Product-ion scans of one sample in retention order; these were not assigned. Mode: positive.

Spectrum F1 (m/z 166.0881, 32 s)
{"peakList": [[120.0812,100],[166.0874,52],[103.0537,5],[149.0582,4],[121.0796,4],[78.0456,4],[163.0062,3],[124.0394,3],[147.0472,3]]}

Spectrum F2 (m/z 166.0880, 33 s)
{"peakList": [[120.0813,100],[166.0859,33],[121.0857,7],[149.0625,7],[131.0476,5],[154.0559,4],[125.0384,3],[162.0068,3]]}

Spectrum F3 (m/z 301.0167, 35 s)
{"peakList": [[221.0599,100],[186.0886,31],[185.0822,18],[301.0139,11],[223.0567,9],[222.0608,9],[204.0365,6],[170.0742,6],[131.0728,5],[169.0599,5],[108.0655,4],[168.0767,4],[142.9435,4],[175.0319,4],[211.0586,4],[159.0820,4],[205.0549,4],[282.1397,4]]}

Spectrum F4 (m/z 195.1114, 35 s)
{"peakList": [[89.0591,100],[133.0852,54],[107.0672,11],[134.0899,11],[151.0995,10],[167.0610,9],[177.1069,8],[140.0435,7],[168.0596,7],[110.0580,7],[182.0678,7],[184.0518,7],[98.9874,6],[193.0434,6],[132.0469,6],[90.0604,6],[177.0851,6],[84.9550,5]]}

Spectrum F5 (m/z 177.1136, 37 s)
{"peakList": [[141.0902,100],[97.0635,24],[85.0288,11],[159.0871,11],[147.0432,7],[98.0639,6],[118.0431,6],[177.1143,6],[81.0357,5],[116.9354,5],[123.0695,5],[140.8230,5],[99.0470,5],[95.0910,4]]}

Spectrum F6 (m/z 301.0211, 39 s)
{"peakList": [[221.0594,100],[186.0894,77],[185.0828,59],[301.0176,30],[223.0580,28],[187.0910,17],[204.0280,16],[103.0728,12],[222.0615,9],[116.0694,9],[238.1079,9],[119.0700,9],[265.0612,9],[171.0782,8],[102.0563,8],[200.1515,8],[220.9865,8],[256.0508,8]]}

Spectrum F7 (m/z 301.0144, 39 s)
{"peakList": [[221.0589,100],[186.0910,42],[185.0825,19],[222.0607,18],[223.0552,13],[301.0132,12],[204.0332,9],[102.0928,6],[299.1023,5],[169.0586,5],[299.0599,5],[197.0638,4],[217.0474,4],[239.0565,4],[257.9305,4],[268.1611,4],[101.0531,4],[239.1556,4]]}

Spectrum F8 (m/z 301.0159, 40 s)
{"peakList": [[221.0597,100],[186.0897,45],[301.0149,24],[223.0518,19],[222.0594,16],[219.0497,12],[185.0846,12],[184.0813,8],[299.1304,6],[142.0515,6],[109.0643,5],[185.0598,5],[183.0453,5],[220.0630,5],[222.8450,4],[105.0623,4],[187.0252,4],[282.1717,4]]}

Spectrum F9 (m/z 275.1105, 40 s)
{"peakList": [[275.1094,100],[136.0443,11],[239.0649,8],[259.0498,7],[267.0949,7],[188.0943,7],[232.0941,7],[147.0456,7],[143.0385,7],[138.0914,6],[198.0829,6],[84.0879,5],[130.0578,5],[133.0148,5],[239.1191,5],[115.0866,5],[128.0743,5],[179.0662,5]]}

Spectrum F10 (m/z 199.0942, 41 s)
{"peakList": [[199.0930,100],[140.0473,17],[155.0702,14],[111.0588,13],[140.0305,11],[163.0816,11],[113.0243,10],[156.0388,10],[98.0572,8],[176.0193,7],[126.0622,6],[175.0280,6],[140.0680,6],[156.1037,6],[137.0638,5],[167.0319,5],[174.9753,5],[181.0848,5]]}

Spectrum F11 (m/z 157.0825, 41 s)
{"peakList": [[157.0823,100],[139.0751,12],[111.0792,12],[116.9772,5],[97.0657,5],[125.0222,5],[137.0177,5],[138.0844,4],[142.0388,4],[110.0313,4],[141.0838,4],[114.9838,3],[128.0384,3],[122.0458,3]]}

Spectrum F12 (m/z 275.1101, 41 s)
{"peakList": [[275.1116,100],[247.0081,12],[211.1455,6],[98.0608,5],[162.0296,4],[109.0657,4],[142.0407,4],[151.0371,4],[230.1356,4],[163.0311,4],[259.1125,4],[93.0299,4],[99.0546,4],[143.0282,4],[127.0398,4],[221.0661,4],[113.0592,4],[215.0884,4]]}

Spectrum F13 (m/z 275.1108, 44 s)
{"peakList": [[275.1100,100],[217.1052,6],[111.0362,4],[174.1440,4],[161.1308,4],[257.0071,4],[136.0434,4],[145.0611,4],[133.0240,4],[182.0679,4],[97.0281,3],[120.0585,3],[178.9866,3],[181.0893,3],[224.0994,3],[173.0648,3],[193.0503,3],[205.0414,3]]}

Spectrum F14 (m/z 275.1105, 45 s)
{"peakList": [[275.1089,100],[189.0559,8],[136.9200,5],[231.0522,5],[259.1178,5],[157.1381,5],[95.0114,5],[97.0550,4],[171.0485,4],[258.1379,4],[268.9868,4],[257.1414,4],[247.0142,4],[259.9900,4],[85.0292,4],[223.0405,4],[233.0840,4],[249.0256,4]]}

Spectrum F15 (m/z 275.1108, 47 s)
{"peakList": [[275.1091,100],[259.1217,15],[217.1058,10],[106.0358,6],[207.0396,5],[171.0307,5],[194.0717,5],[81.0718,4],[157.0918,4],[183.1095,4],[174.0922,4],[192.0256,4],[177.0253,4],[249.0590,4],[190.0662,4],[220.0637,4],[265.0681,4],[239.1331,3]]}

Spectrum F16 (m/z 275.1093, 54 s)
{"peakList": [[275.1095,100],[259.1193,7],[259.0853,6],[232.7650,5],[180.0839,5],[181.1432,5],[217.1089,5],[273.1707,4],[207.0505,4],[188.0553,4],[215.0521,4],[178.9620,4],[153.0092,4],[257.0749,4],[133.1055,4],[145.0470,4],[85.0301,3],[182.0414,3]]}

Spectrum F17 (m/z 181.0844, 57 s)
{"peakList": [[181.0835,100],[168.0358,19],[165.0910,13],[162.0971,11],[172.0546,10],[166.0398,8],[124.0399,8],[136.0679,8],[140.9643,8],[165.0408,8],[140.1052,7],[107.0871,7],[145.0553,7],[177.9750,7],[95.0857,6],[144.9567,6]]}

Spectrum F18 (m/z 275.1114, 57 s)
{"peakList": [[275.1112,100],[221.9782,6],[114.0930,4],[149.0615,4],[259.1182,4],[125.0949,3],[221.0749,3],[197.0547,3],[217.1084,3],[143.1140,3],[207.0770,3],[231.1000,3],[128.9837,3],[184.0316,3],[246.0666,3],[273.1953,3],[145.0171,2],[149.0981,2]]}

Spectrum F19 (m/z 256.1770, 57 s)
{"peakList": [[239.1493,100],[89.0582,24],[133.0842,18],[170.0598,6],[197.0742,5],[240.1556,4],[176.0695,4],[191.0636,4],[218.0354,4],[188.0835,3]]}

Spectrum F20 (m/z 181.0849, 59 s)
{"peakList": [[181.0846,100],[159.9686,8],[147.1161,4],[139.0775,4],[148.0185,4],[158.0447,4],[117.0640,3],[140.0461,2],[168.0355,2],[135.0467,2],[106.9391,2]]}

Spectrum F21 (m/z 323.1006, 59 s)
{"peakList": [[277.0927,100],[181.0898,18],[243.0569,17],[178.0809,17],[295.1120,14],[193.0385,11],[207.0548,11],[177.0844,10],[228.9789,10],[190.9850,10],[215.0601,10],[109.0766,8],[278.1065,8],[121.0608,8],[209.0766,8],[234.0684,8],[291.0481,8],[280.0853,7]]}

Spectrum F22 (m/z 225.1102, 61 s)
{"peakList": [[225.1070,100],[191.9945,10],[208.0830,9],[148.0583,8],[85.0648,8],[123.0720,8],[204.0846,8],[137.0557,7],[106.9437,6],[140.0431,6],[149.0643,6],[161.0590,6],[178.0471,6],[112.0409,6],[151.0694,6],[196.0430,6],[114.0921,5],[189.0794,5]]}

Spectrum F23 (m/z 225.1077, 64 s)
{"peakList": [[225.1107,100],[203.0366,11],[99.0408,10],[223.0421,10],[209.1380,9],[181.0505,8],[152.0477,8],[193.0706,8],[90.9505,8],[216.1020,8],[183.0743,7],[209.0825,7],[111.9660,7],[165.0536,7],[211.0246,7],[87.0442,6],[132.0777,6],[139.0758,6]]}

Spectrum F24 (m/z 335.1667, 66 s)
{"peakList": [[335.1677,100],[250.0973,12],[255.0145,9],[219.0919,9],[207.0458,9],[201.1157,8],[224.0117,8],[274.1352,8],[126.0416,7],[167.0017,7],[217.0787,7],[181.0920,7],[210.0777,7],[139.0399,7],[305.0794,6],[177.0103,6],[293.0298,6],[243.0564,6]]}

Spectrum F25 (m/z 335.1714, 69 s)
{"peakList": [[335.1714,100],[200.0680,16],[225.0560,11],[232.0107,10],[191.0288,9],[262.0578,9],[205.0983,8],[259.0376,8],[333.0568,8],[257.0663,8],[277.0644,7],[304.0321,7],[267.1140,7],[318.1100,7],[319.2840,7],[333.1694,7],[263.0779,6],[167.0719,6]]}

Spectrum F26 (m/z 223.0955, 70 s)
{"peakList": [[223.0961,100],[207.1052,10],[140.1059,6],[171.0346,6],[109.0634,6],[176.0759,6],[194.0337,6],[159.9678,5],[181.9542,5],[130.9997,4],[187.0891,4]]}

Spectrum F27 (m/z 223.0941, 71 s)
{"peakList": [[223.0927,100],[125.0966,6],[105.0320,5],[165.0536,5],[200.7631,5],[128.0727,5],[207.0556,5],[149.0480,5],[121.0672,5],[195.0161,5],[140.9956,4],[212.0731,4],[211.0784,4],[166.0813,4],[146.0562,4],[106.0657,4],[119.0479,3],[152.0404,3]]}

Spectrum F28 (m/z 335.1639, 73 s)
{"peakList": [[335.1669,100],[223.0948,13],[317.0841,11],[275.1584,8],[197.0616,7],[247.0457,6],[184.9713,6],[278.1074,6],[318.1125,6],[151.0971,5],[247.0688,5],[264.9888,5],[107.0738,5],[123.0422,4],[207.0873,4],[277.0398,4],[299.1116,4],[139.0525,4]]}

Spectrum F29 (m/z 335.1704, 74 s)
{"peakList": [[335.1703,100],[333.1433,10],[212.0778,9],[177.0611,8],[131.0046,8],[137.0621,8],[136.1237,7],[230.0101,7],[151.0907,7],[205.0836,7],[206.0947,7],[223.1037,6],[181.0633,6],[184.1434,6],[191.0287,6],[207.0634,6],[261.0020,6],[290.1090,6]]}

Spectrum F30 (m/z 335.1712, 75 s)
{"peakList": [[335.1679,100],[333.1604,17],[291.0528,8],[118.9210,7],[202.1089,7],[231.0315,7],[91.0551,7],[173.0085,7],[288.0801,7],[254.1810,6],[312.0548,6],[317.0991,6],[142.0495,6],[317.1645,6],[169.0968,5],[191.0425,5],[281.0097,5],[287.0755,4]]}

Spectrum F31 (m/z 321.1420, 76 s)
{"peakList": [[303.1484,100],[319.1410,94],[303.1074,39],[197.0849,30],[225.0769,26],[228.0890,26],[191.1517,23],[231.0229,22],[319.0072,22],[287.1958,21],[191.0264,20],[222.0744,20],[273.0547,18],[302.2030,18],[167.0644,18],[143.1016,17],[172.1022,17],[277.1124,17]]}

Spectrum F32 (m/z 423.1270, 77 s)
{"peakList": [[223.0937,100],[291.0847,45],[225.1080,34],[139.0378,31],[226.1143,16],[147.0517,15],[224.0910,13],[360.9758,13],[273.0909,11],[181.0805,10],[290.0642,10],[331.0568,9],[341.0429,9],[167.0733,9],[205.1270,9],[215.0165,9],[311.0464,9],[381.0541,9]]}

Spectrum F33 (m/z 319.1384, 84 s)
{"peakList": [[319.1367,100],[303.1397,14],[317.1204,10],[225.0645,6],[273.0778,6],[203.0534,5],[239.2485,5],[176.1036,5],[264.0463,5],[264.9987,5],[304.0848,5],[81.0712,5],[118.9426,5],[205.0810,5],[237.0793,4],[118.0833,4],[203.0699,4],[257.1294,4]]}

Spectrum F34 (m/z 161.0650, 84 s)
{"peakList": [[161.0646,100],[147.0495,21],[97.0981,6],[138.0443,5],[126.0274,4],[142.0335,4],[129.9466,3]]}

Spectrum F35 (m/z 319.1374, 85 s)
{"peakList": [[319.1340,100],[261.1352,17],[207.0548,16],[292.9874,11],[203.0677,11],[317.1288,10],[167.1052,10],[270.0696,10],[317.1042,9],[237.1169,8],[173.0137,8],[209.9979,8],[303.1299,8],[85.0668,8],[294.1400,7],[115.0922,7],[183.1358,7],[213.0459,7]]}

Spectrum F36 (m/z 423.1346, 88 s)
{"peakList": [[291.0861,100],[139.0392,52],[223.0934,49],[292.0893,19],[123.0431,15],[225.1136,9],[165.0580,8],[224.0996,6],[236.0511,6],[285.0682,5],[207.0679,5],[196.0650,5],[215.1415,5],[376.0518,5],[143.0513,5],[319.0990,5],[351.0366,5],[149.0120,4]]}

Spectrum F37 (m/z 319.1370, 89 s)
{"peakList": [[319.1411,100],[303.1432,41],[205.1106,11],[229.0459,11],[304.1479,11],[139.0193,10],[254.0218,9],[198.0851,8],[117.0754,7],[143.9503,7],[166.1155,7],[187.0094,7],[159.0645,6],[179.1109,6],[237.0864,6],[261.1274,6],[311.9781,6],[185.0457,5]]}

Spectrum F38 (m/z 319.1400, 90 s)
{"peakList": [[319.1362,100],[303.1433,20],[261.1400,17],[274.1187,16],[317.1218,15],[248.0771,12],[201.0630,11],[317.2198,11],[248.9869,11],[275.0589,9],[88.0524,9],[137.0603,8],[300.0977,8],[155.0588,8],[109.0241,7],[136.9299,7],[191.0752,7],[199.1533,7]]}

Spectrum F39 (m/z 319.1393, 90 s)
{"peakList": [[319.1374,100],[225.0672,6],[303.1450,5],[317.1294,5],[317.2167,5],[223.0825,4],[123.0451,4],[245.0955,4],[185.0429,3],[267.0303,3],[95.0516,3],[182.1543,3],[275.0605,3],[99.0845,3],[185.9393,3],[289.0315,3],[220.0739,3],[251.9825,3]]}

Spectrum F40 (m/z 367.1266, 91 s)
{"peakList": [[321.1254,100],[322.1201,13],[277.0973,12],[209.0744,9],[365.1882,9],[251.0824,8],[187.1506,8],[114.0945,7],[185.0863,7],[308.0971,7],[155.0325,6],[341.1403,6],[365.1127,6],[153.0499,6],[189.0514,6],[138.0654,5],[187.1293,5],[222.9904,5]]}

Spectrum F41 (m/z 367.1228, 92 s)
{"peakList": [[321.1233,100],[322.1313,17],[321.0861,13],[352.0787,11],[278.9442,8],[198.9959,8],[137.0630,7],[226.0370,7],[233.0392,7],[241.1109,7],[251.0872,7],[303.1038,7],[365.1776,7],[167.0709,6],[223.0600,6],[264.0584,6],[272.1024,6],[278.1023,6]]}

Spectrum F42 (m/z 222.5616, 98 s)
{"peakList": [[131.0375,100],[205.1072,84],[185.0480,74],[199.0264,74],[131.9942,71],[181.1228,68],[155.0696,63],[183.0624,63],[193.0396,63],[185.0737,61],[189.9820,61],[109.0629,58],[118.0400,55],[168.0739,55],[189.0925,53],[130.9896,50],[187.0487,50],[137.0247,47]]}

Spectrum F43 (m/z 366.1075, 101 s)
{"peakList": [[321.1220,100],[251.0782,16],[233.0635,13],[167.0723,12],[137.0522,11],[322.1198,11],[163.0310,10],[185.0835,9],[208.0275,8],[267.0561,8],[169.0664,7],[137.0334,6],[364.3091,6],[347.6516,6],[321.1815,6],[202.0190,6],[109.0151,5],[241.0783,5]]}

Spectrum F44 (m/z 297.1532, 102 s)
{"peakList": [[283.1746,100],[89.0615,46],[133.0845,16],[103.0409,12],[223.0391,11],[218.0679,11],[251.1025,11],[137.0505,10],[177.1109,10],[150.0741,10],[275.2532,10],[202.0920,9],[151.0957,8],[111.1224,8],[209.1396,7],[103.0754,7],[225.0406,7],[125.0630,7]]}

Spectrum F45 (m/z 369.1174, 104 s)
{"peakList": [[369.1153,100],[321.1214,87],[277.0959,37],[322.1263,28],[367.0969,11],[207.0509,11],[251.0836,11],[225.0653,11],[126.0179,9],[367.2041,9],[129.0952,9],[163.0241,9],[199.0777,9],[233.0756,9],[302.1015,8],[126.9478,8],[194.9951,7],[190.0471,7]]}

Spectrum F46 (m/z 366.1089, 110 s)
{"peakList": [[185.0813,100],[347.1709,60],[168.0715,36],[167.0691,23],[285.0823,21],[170.0591,20],[153.0559,20],[151.0924,19],[348.1639,19],[364.3795,18],[185.0091,17],[209.0688,17],[243.0664,17],[145.0426,16],[276.0826,16],[257.1072,16],[116.9797,15],[137.0592,15]]}

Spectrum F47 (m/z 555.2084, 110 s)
{"peakList": [[209.0771,100],[369.1163,15],[210.0817,11],[165.0630,7],[185.0589,5],[411.1094,5],[185.0743,5],[205.0369,5],[365.0852,4],[521.1921,4],[337.1019,4],[266.1140,4],[287.0470,4],[229.0455,4],[375.1855,4],[224.1065,4],[283.1461,4],[396.1088,4]]}

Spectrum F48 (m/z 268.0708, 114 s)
{"peakList": [[185.0963,100],[248.1300,89],[177.0479,81],[145.0705,79],[209.1149,70],[177.0175,66],[202.1343,66],[232.0591,66],[230.0972,57],[220.1174,49],[135.0426,47],[183.0720,47],[208.1327,47],[219.0280,47],[237.0352,47],[197.0721,45],[158.9962,40],[239.0901,40]]}

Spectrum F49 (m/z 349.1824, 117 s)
{"peakList": [[185.0818,100],[349.1841,90],[186.0837,19],[153.0555,14],[125.0594,10],[154.0620,6],[103.0425,4],[139.0406,4],[126.0609,4]]}

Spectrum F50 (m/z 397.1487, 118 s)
{"peakList": [[397.1460,100],[395.1719,15],[167.0747,12],[209.0850,11],[331.1011,10],[195.0848,9],[273.1043,9],[223.0514,8],[278.0811,8],[307.1197,8],[235.0888,7],[231.1115,7],[274.1270,7],[211.1017,6],[112.9832,6],[167.1234,6],[315.7784,6],[150.0479,6]]}

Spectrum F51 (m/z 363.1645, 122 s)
{"peakList": [[363.1615,100],[305.1566,14],[167.0727,5],[347.1682,4],[268.0768,3],[185.0839,3],[267.1437,2],[319.1288,2],[277.0719,2],[361.0944,2],[257.0759,2],[137.0615,2],[156.0529,2],[89.0623,1],[221.1182,1],[321.2200,1],[170.0728,1],[203.1203,1]]}

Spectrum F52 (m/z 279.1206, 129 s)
{"peakList": [[279.1190,100],[243.1232,8],[168.0777,6],[125.0908,5],[181.0919,4],[261.1530,4],[148.0331,3],[187.0162,3],[276.1328,3],[144.0511,3],[97.0666,3],[156.0072,3],[83.0510,3],[207.1011,3],[261.2183,3],[175.0728,2],[261.0801,2],[197.0588,2]]}

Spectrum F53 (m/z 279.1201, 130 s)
{"peakList": [[279.1181,100],[243.1302,7],[153.0522,5],[136.0661,4],[233.0829,4],[220.1774,4],[228.0628,4],[273.0930,3],[249.0857,3],[163.0260,3],[204.1000,3],[223.1057,3],[259.0842,3],[270.0593,3],[135.0185,3],[263.0300,3],[211.0221,3],[221.9729,3]]}

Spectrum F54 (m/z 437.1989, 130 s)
{"peakList": [[437.1978,100],[209.0812,13],[347.1685,5],[151.0394,5],[391.1961,5],[211.0923,5],[357.1285,4],[317.1100,4],[271.0451,4],[379.1989,4],[163.0316,4],[343.0943,4],[200.0508,3],[345.0215,3],[375.1950,3],[392.1044,3],[243.0336,3],[327.0318,3]]}

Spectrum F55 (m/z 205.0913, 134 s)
{"peakList": [[205.0918,100],[161.0648,13],[183.0760,8],[189.0512,3],[126.0424,2],[163.0296,2],[145.0169,1],[187.0894,1],[114.9784,1],[181.0427,1],[189.0901,1],[142.9883,1],[105.0952,1],[160.1112,1],[173.0643,1],[92.0560,1],[146.0201,1],[187.0273,1]]}

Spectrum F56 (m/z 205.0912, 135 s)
{"peakList": [[205.0912,100],[183.0779,15],[161.0648,13],[163.0298,3],[126.0431,2],[181.0437,2],[196.0246,2],[145.0156,1],[141.0814,1],[187.1074,1],[160.0555,1],[176.0429,1],[184.0813,1],[164.0249,1],[190.0466,1],[139.0475,1],[162.0636,1],[118.9977,1]]}

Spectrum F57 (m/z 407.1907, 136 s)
{"peakList": [[407.1896,100],[349.1829,13],[350.1913,3],[405.1698,2],[251.0779,2],[278.1624,1],[377.1878,1],[273.1085,1],[244.0864,1],[249.1161,1],[386.1518,1],[391.1542,1],[269.1261,1],[337.1579,1],[211.0798,1],[312.1896,1],[385.9921,1],[356.1104,1]]}

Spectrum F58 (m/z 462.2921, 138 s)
{"peakList": [[445.2637,100],[133.0846,24],[89.0582,20],[177.1129,14],[145.0844,13],[462.2916,11],[446.2672,10],[205.0441,8],[233.1362,8],[199.0745,6],[251.1461,5],[167.0835,5],[237.1156,5],[215.1371,5],[211.0559,5],[107.0507,5],[303.1146,5],[460.2072,4]]}

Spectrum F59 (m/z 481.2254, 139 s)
{"peakList": [[481.2257,100],[423.2191,6],[267.1566,5],[479.2603,4],[281.1293,4],[321.1260,4],[293.1331,3],[198.0857,3],[184.0577,3],[384.1567,3],[207.0058,3],[308.1192,3],[209.0617,3],[337.1363,3],[465.1365,3],[237.0925,3],[281.1050,3],[393.2268,2]]}

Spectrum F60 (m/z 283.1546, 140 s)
{"peakList": [[281.1350,100],[265.1422,86],[251.0827,84],[266.1443,81],[123.0827,60],[161.1001,55],[212.0717,48],[147.0428,47],[260.0951,45],[201.1262,44],[268.0722,44],[98.9746,42],[155.0943,40],[133.0840,38],[144.0942,38],[243.0486,37],[259.0747,37],[247.0617,36]]}

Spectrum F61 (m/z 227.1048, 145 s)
{"peakList": [[227.1051,100],[205.0910,21],[207.0536,17],[161.0650,16],[183.0755,12],[160.0525,4],[208.1362,4],[126.0428,4],[189.0410,4],[139.0528,3],[209.1519,3],[221.0593,3],[225.1201,3],[152.0587,3],[163.0229,2],[196.0799,2],[222.0916,2],[206.0524,2]]}

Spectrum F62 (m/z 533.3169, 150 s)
{"peakList": [[533.3145,100],[133.0852,64],[89.0602,47],[177.1109,25],[531.1817,13],[145.0848,12],[189.1153,11],[87.0454,10],[233.1433,10],[339.2013,9],[134.0902,9],[221.1387,8],[101.0606,8],[265.1064,7],[239.1503,7],[327.1996,6],[285.0193,6],[309.1279,5]]}

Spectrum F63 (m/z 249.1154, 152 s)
{"peakList": [[249.1153,100],[227.1046,13],[159.0792,8],[205.0911,6],[233.0673,5],[189.0410,5],[207.0523,5],[187.0750,4],[131.0864,4],[204.0759,4],[161.0646,3],[163.0298,3],[183.0766,3],[129.0690,3],[174.0716,3],[218.0981,3],[142.0745,2],[199.0746,2]]}

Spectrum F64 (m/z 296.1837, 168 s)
{"peakList": [[89.0597,100],[133.0845,67],[177.1128,47],[102.0671,39],[80.0548,39],[124.0812,20],[155.0994,14],[221.1409,10],[134.0917,10],[87.0450,8],[146.0941,8],[90.0611,7],[181.0441,7],[168.1042,6],[277.1458,5],[109.0667,5],[178.1204,4],[217.0904,4]]}

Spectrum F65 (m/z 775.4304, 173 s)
{"peakList": [[775.4304,100],[771.4777,2],[772.4775,2],[754.4559,1],[755.4553,1],[133.0855,1],[773.4772,1],[89.0597,1]]}

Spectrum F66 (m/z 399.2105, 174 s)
{"peakList": [[399.2096,100],[396.7014,21],[397.2042,8],[89.0601,6],[133.0871,3],[388.2189,3],[349.1833,2],[396.2021,2],[374.6848,2],[388.7190,1],[211.0940,1],[393.2083,1],[361.1817,1],[305.1562,1],[397.7080,1],[177.1129,1],[194.1029,1],[375.1932,1]]}

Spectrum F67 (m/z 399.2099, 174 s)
{"peakList": [[399.2101,100],[396.7032,24],[211.0939,10],[397.2048,7],[89.0599,5],[133.0856,3],[396.2022,2],[388.2212,2],[388.7177,2],[317.1573,1],[212.0986,1],[305.1502,1],[349.1792,1],[374.6843,1],[263.0763,1],[225.1232,1],[233.0672,1],[203.1077,1]]}

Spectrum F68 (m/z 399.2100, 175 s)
{"peakList": [[399.2097,100],[396.7026,21],[211.0938,19],[89.0611,5],[397.2031,5],[388.2193,4],[167.0699,3],[133.0876,3],[217.0843,3],[383.1490,2],[388.7226,2],[212.0961,2],[397.7039,2],[393.2086,2],[247.0977,2],[349.1768,1],[374.6863,1],[315.0857,1]]}

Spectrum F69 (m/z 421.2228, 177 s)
{"peakList": [[421.2227,100],[418.7159,20],[205.0871,7],[419.2192,6],[418.2143,5],[89.0602,4],[410.2320,4],[173.0608,3],[133.0857,3],[217.0867,3],[167.0697,3],[235.0959,2],[145.0643,2],[405.2083,2],[190.0635,2],[393.2104,2],[401.1610,2],[265.1061,2]]}

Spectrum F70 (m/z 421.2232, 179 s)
{"peakList": [[421.2234,100],[418.7165,14],[419.2164,6],[89.0597,5],[410.2336,4],[418.2138,3],[205.0862,2],[133.0855,2],[410.7310,2],[167.0713,2],[393.2081,2],[265.1083,1],[405.2093,1],[349.1826,1],[225.1217,1],[305.1586,1],[217.0883,1],[173.0603,1]]}

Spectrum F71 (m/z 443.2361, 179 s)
{"peakList": [[443.2360,100],[440.7290,18],[440.2284,8],[441.2295,6],[89.0599,5],[133.0872,3],[432.2463,3],[393.2090,2],[432.7498,2],[349.1839,2],[437.2379,2],[441.7231,2],[177.1125,1],[433.2442,1],[269.1500,1],[405.2074,1],[207.0512,1],[418.7118,1]]}

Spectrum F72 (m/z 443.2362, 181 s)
{"peakList": [[443.2363,100],[440.7289,16],[440.2284,7],[441.2301,6],[89.0600,6],[432.2469,5],[432.7471,3],[133.0854,3],[437.2357,2],[393.2096,2],[349.1829,1],[441.7306,1],[305.1565,1],[177.1132,1],[418.2159,1],[405.2120,1],[361.1843,1],[217.1044,1]]}

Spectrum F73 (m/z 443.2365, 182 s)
{"peakList": [[443.2354,100],[440.7274,14],[89.0598,12],[133.0854,9],[441.2308,6],[432.2444,5],[440.2276,4],[177.1116,4],[432.7494,2],[101.0592,2],[437.2371,2],[441.7300,1],[405.2094,1],[393.2092,1],[145.0852,1],[327.2007,1],[87.0435,1],[349.1837,1]]}

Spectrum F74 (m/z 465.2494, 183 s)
{"peakList": [[465.2490,100],[462.2398,23],[462.7424,21],[454.2586,8],[463.2430,6],[89.0597,6],[133.0867,4],[454.7593,4],[449.2344,3],[393.2089,3],[437.2327,2],[349.1841,2],[207.0547,2],[463.7450,2],[177.1118,2],[440.2274,2],[251.0807,1],[305.1567,1]]}
